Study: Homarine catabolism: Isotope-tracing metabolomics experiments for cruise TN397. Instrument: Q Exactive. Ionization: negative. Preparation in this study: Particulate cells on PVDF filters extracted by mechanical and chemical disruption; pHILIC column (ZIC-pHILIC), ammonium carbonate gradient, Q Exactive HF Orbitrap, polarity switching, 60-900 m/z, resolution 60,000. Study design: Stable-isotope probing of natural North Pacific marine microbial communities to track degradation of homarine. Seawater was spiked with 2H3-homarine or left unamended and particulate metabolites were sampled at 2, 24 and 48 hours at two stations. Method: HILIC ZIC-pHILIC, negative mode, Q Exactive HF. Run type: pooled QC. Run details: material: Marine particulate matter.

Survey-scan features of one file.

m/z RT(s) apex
80.9641 336 1.1e6
106.0400 338 2.1e7
109.0397 338 2.4e6
91.0291 338 2.3e6
82.0400 338 2.2e6
92.0243 338 1.6e6
105.0448 338 8.5e5
130.0402 338 8.0e5
121.0510 338 7.5e5
66.0086 338 6.8e5
96.9687 339 8.4e5
61.0175 339 7.0e5
61.0166 340 1.0e6
81.0447 340 8.7e5
80.9641 342 1.0e6
80.9641 353 8.8e5
61.0007 353 5.5e5
76.9689 365 5.6e5
132.0559 367 1.3e6
61.9872 375 5.5e6
82.0400 375 2.3e6
132.0559 375 2.2e6
145.0512 375 1.7e6
131.0355 375 1.4e6
120.0558 375 1.3e6
133.0511 375 9.6e5
118.0401 375 9.5e5
105.0448 375 9.3e5
130.0402 375 9.2e5
124.0507 375 8.7e5
148.0509 375 8.7e5
157.0513 375 8.1e5
122.0350 375 7.5e5
90.0087 375 7.1e5
171.0671 375 6.6e5
147.0669 375 6.5e5
150.0666 375 6.5e5
159.0670 375 5.8e5
135.0668 375 5.6e5
175.0620 375 5.0e5
107.0353 376 5.6e6
83.0240 376 3.5e6
109.0397 376 3.0e6
91.0291 376 2.5e6
121.0510 376 1.7e6
92.0244 376 1.2e6
66.0086 376 9.0e5
134.0351 376 8.8e5
136.0508 376 7.7e5
163.0620 376 7.6e5
123.0555 376 7.3e5
111.0554 376 6.3e5
108.0557 376 4.8e5
139.0584 378 8.6e5
96.9687 390 6.0e5
91.0291 391 1.8e6
132.0559 391 1.3e6
61.9872 392 3.7e6
61.0168 392 8.3e5
80.9641 393 1.0e6
109.0397 396 1.8e6
92.0243 396 1.2e6
81.0447 396 6.3e5
76.9869 396 6.0e5
61.0007 398 5.4e5
61.0167 401 6.3e5
61.9872 407 3.9e6
80.9641 412 8.4e5
61.9872 412 3.8e6
109.0397 414 1.5e6
91.0291 414 1.4e6
130.0864 422 6.5e5
124.9904 425 1.7e7
91.0291 427 1.3e6
82.0399 428 9.8e5
128.0344 431 6.0e6
61.9872 432 3.4e6
80.9641 433 7.8e5
105.0448 435 5.5e5
107.0434 435 4.8e5
82.0400 442 7.9e5
91.0291 450 1.1e6
61.0166 451 7.6e5
61.9872 453 3.2e6
91.0291 458 1.2e6
75.0076 463 1.6e6
166.0537 465 2.4e6
61.9872 466 3.3e6
96.9687 470 7.3e5
83.0240 475 2.5e6
107.0353 475 2.4e6
109.0397 475 1.7e6
82.0400 475 1.3e6
92.0243 475 8.8e5
121.0510 475 7.0e5
61.0166 479 9.7e5
178.0716 480 1.1e6
116.0707 481 7.4e5
91.0291 482 1.1e6
61.0173 483 7.4e5
61.0166 492 9.3e5
61.0175 492 5.5e5
61.9960 494 7.2e5
61.9872 494 2.2e6
62.9962 495 5.9e6
78.9178 496 3.9e7
140.9185 496 3.6e6
252.8844 496 7.2e5
80.9157 497 4.8e7
61.9952 497 7.8e6
61.0006 497 7.0e5
95.9791 498 5.7e5
91.0291 500 1.1e6
96.9687 501 8.2e5
254.8823 502 7.5e5
142.9164 503 3.6e6
94.9795 504 1.0e7
155.0013 504 1.9e6
91.0291 512 9.0e5
61.0174 512 4.8e5
80.9641 515 1.1e6
61.0009 518 6.1e5
76.9689 528 6.3e5
132.0559 539 9.5e5
61.9872 540 2.0e6
83.0240 540 1.6e6
109.0397 540 1.2e6
92.0243 540 5.7e5
150.0414 541 7.4e5
61.0167 546 5.5e5
151.0254 549 8.3e5
134.8938 549 5.8e5
208.9344 557 9.3e5
92.9270 565 5.3e5
61.9872 569 2.0e6
61.0166 570 5.0e5
83.0240 571 1.2e6
246.0575 572 5.7e5
80.9157 576 6.0e5
92.9270 576 5.4e5
91.0291 579 5.4e5
155.0013 580 1.6e6
92.9270 589 5.2e5
109.0397 592 5.2e5
244.0829 594 6.6e5
92.9270 603 5.7e5
74.9390 622 5.1e5
154.0172 623 7.2e5
92.9270 635 4.8e5
245.0434 637 1.2e6
74.9391 637 6.5e5
135.0290 639 1.1e6
163.0797 640 1.4e6
142.9721 644 9.8e5
89.9686 644 6.7e5
289.0701 644 7.8e5
74.9391 644 7.5e5
140.9750 645 1.0e6
195.9758 645 8.6e5
87.9715 646 9.9e5
193.9788 646 6.7e5
70.9449 647 4.4e6
72.9420 647 3.5e6
92.9270 651 4.9e5
110.9250 652 4.8e5
96.9687 655 2.2e7
130.8884 655 3.4e6
128.8913 655 2.9e6
61.9872 656 2.7e6
132.0558 656 7.0e5
155.9105 656 5.6e5
157.9076 656 5.0e5
124.0065 657 3.8e6
208.9345 657 1.3e6
134.8938 657 5.6e5
109.0397 659 7.6e5
61.0167 659 6.3e5
166.0537 659 5.0e5
128.0317 660 6.5e5
74.9927 662 7.6e5
61.9872 665 2.6e6
90.9703 666 5.6e5
129.0184 670 6.2e5
129.0184 674 1.0e6
61.0167 674 7.1e5
172.9574 675 7.3e5
61.0006 675 4.8e5
74.9927 677 9.2e5
267.0726 682 9.7e6
107.0353 684 5.0e6
83.0240 684 2.1e6
132.0558 684 2.1e6
109.0397 684 2.0e6
121.0510 684 1.6e6
91.0291 684 1.2e6
131.0355 684 9.7e5
82.0400 684 9.6e5
80.9157 684 8.8e5
66.0086 684 8.4e5
133.0511 684 7.8e5
78.9178 684 7.4e5
122.0350 684 6.3e5
90.0087 684 5.9e5
157.0513 684 5.8e5
147.0669 684 5.2e5
145.0611 686 1.6e6
105.0448 688 5.2e5
80.9641 690 6.9e5
90.9703 691 6.4e5
115.0027 693 1.9e6
80.9641 698 7.4e5
165.0187 699 4.2e6
121.0286 699 1.7e6
95.9791 699 8.5e5
154.9467 702 8.4e5
80.9641 703 7.5e5
94.9795 704 1.7e7
208.9344 704 9.7e5
96.9764 704 6.4e5
172.9574 705 2.9e6
76.9689 706 1.1e6
95.9791 706 8.2e5
61.0007 706 5.8e5
214.0484 710 6.2e5
74.9927 711 8.6e5
90.9703 717 5.2e5
82.0400 720 6.8e5
80.9641 721 7.5e5
61.9872 722 2.4e6
91.0291 723 1.7e6
105.0448 723 6.8e5
146.0451 726 1.5e7
61.0168 726 8.1e5
81.0447 726 6.5e5
102.0550 727 1.9e6
128.0344 727 1.6e6
120.0557 727 7.6e5
136.0508 727 7.4e5
82.0287 727 6.9e5
61.9872 730 2.4e6
74.9927 731 9.5e5
317.0552 737 4.2e6
61.0166 737 7.3e5
65.0133 746 1.7e6
132.0293 746 1.6e6
82.0399 746 8.8e5
82.0287 746 7.8e5
95.0240 746 6.0e5
90.9703 750 7.6e5
76.9869 750 6.7e5
81.0447 759 7.8e5
74.9927 760 1.3e6
61.0174 761 6.6e5
61.0166 762 1.1e6
61.9872 763 2.4e6
80.9641 763 1.0e6
92.0243 764 1.3e6
68.0130 764 1.2e6
106.0400 765 1.2e7
107.0353 765 3.3e6
91.0291 765 2.1e6
132.0558 765 1.8e6
145.0512 765 1.2e6
105.0448 765 9.5e5
120.0558 765 8.9e5
148.0509 765 8.4e5
136.0508 765 8.2e5
131.0355 765 8.1e5
130.0402 765 7.4e5
121.0510 765 7.0e5
163.0619 765 6.9e5
122.0350 765 6.9e5
66.0086 765 6.5e5
134.0351 765 6.4e5
133.0511 765 6.4e5
118.0401 765 6.0e5
150.0665 765 5.9e5
157.0513 765 5.6e5
110.0350 765 5.6e5
171.0671 765 5.3e5
124.0507 765 5.1e5
159.0670 765 4.8e5
61.9872 770 2.3e6
117.0183 774 1.3e6
83.0240 779 3.1e6
109.0397 779 2.7e6
132.0559 779 1.7e6
76.9869 779 1.0e6
82.0287 779 8.7e5
123.0554 779 6.0e5
86.0236 779 5.6e5
107.0241 779 5.4e5
90.9703 791 9.6e5
92.0243 795 1.2e6
82.0287 795 6.8e5
66.0086 795 6.4e5
122.0350 795 5.8e5
90.9703 796 1.0e6
106.0400 803 9.6e6
107.0353 803 2.6e6
132.0559 803 1.4e6
131.0355 803 7.0e5
130.0402 803 6.0e5
134.0351 803 5.8e5
90.0087 803 5.7e5
61.0166 803 5.5e5
118.0401 803 5.4e5
175.0243 804 1.0e6
76.9869 807 9.5e5
82.0287 808 7.6e5
136.0508 808 7.4e5
148.0509 808 7.0e5
81.0447 808 7.0e5
165.0187 808 6.9e5
133.0134 815 1.8e6
90.9703 816 1.0e6
83.0240 822 2.9e6
68.0130 822 1.1e6
92.0243 822 9.9e5
132.0558 823 1.3e6
132.0558 830 1.3e6
82.0287 830 5.7e5
122.0350 830 5.4e5
61.0167 835 6.4e5
109.0397 843 1.3e6
80.9641 847 7.5e5
106.0400 849 5.5e6
109.0397 849 1.4e6
107.0353 849 1.4e6
91.0291 849 1.1e6
132.0558 849 7.6e5
80.9641 852 7.5e5
90.9703 853 1.2e6
61.0165 854 7.5e5
107.0353 862 1.0e6
61.0168 863 7.5e5
74.9927 867 1.8e6
107.0357 869 5.2e5
96.9590 871 6.8e5
106.0400 879 1.3e7
83.0240 879 4.2e6
107.0353 879 4.1e6
314.8649 879 3.8e6
109.0397 879 3.3e6
176.9970 879 3.0e6
91.0291 879 2.5e6
92.0244 879 1.7e6
68.0130 879 1.5e6
145.0512 879 1.4e6
131.0354 879 1.2e6
82.0400 879 1.1e6
132.0558 879 1.1e6
66.0086 879 9.7e5
111.0554 879 9.5e5
95.0241 879 9.4e5
82.0287 879 7.5e5
124.0504 879 7.4e5
81.0447 879 6.6e5
86.0237 879 6.5e5
99.0189 879 6.3e5
105.0448 879 6.0e5
130.0402 879 5.4e5
107.0240 879 5.2e5
79.9562 880 3.3e6
216.8968 880 1.6e6
176.9164 880 1.4e6
65.0134 880 1.3e6
174.9369 880 6.0e5
95.9512 880 5.9e5
74.0236 880 5.8e5
96.9590 881 1.1e9
194.9271 881 1.3e8
316.8614 881 1.4e6
61.0167 881 1.4e6
216.9093 881 7.7e5
75.0076 881 5.6e5
390.8630 881 5.5e5
97.9584 882 8.8e6
195.9266 882 2.0e6
292.8954 882 1.9e6
97.2065 882 9.9e5
96.9764 883 2.1e6
412.8322 883 6.7e5
100.9592 883 6.0e5
61.9955 884 9.3e6
97.9632 884 2.0e6
330.8424 884 9.2e5
315.8653 884 6.1e5
620.8518 884 4.9e5
96.7125 885 9.8e5
106.0401 885 5.3e6
109.0398 885 1.4e6
80.9641 885 1.1e6
97.0102 888 1.2e6
96.9410 889 1.7e6
61.9872 890 2.2e6
61.0011 891 8.7e5
98.9658 893 1.4e6
96.9767 894 1.2e6
96.7125 894 5.8e5
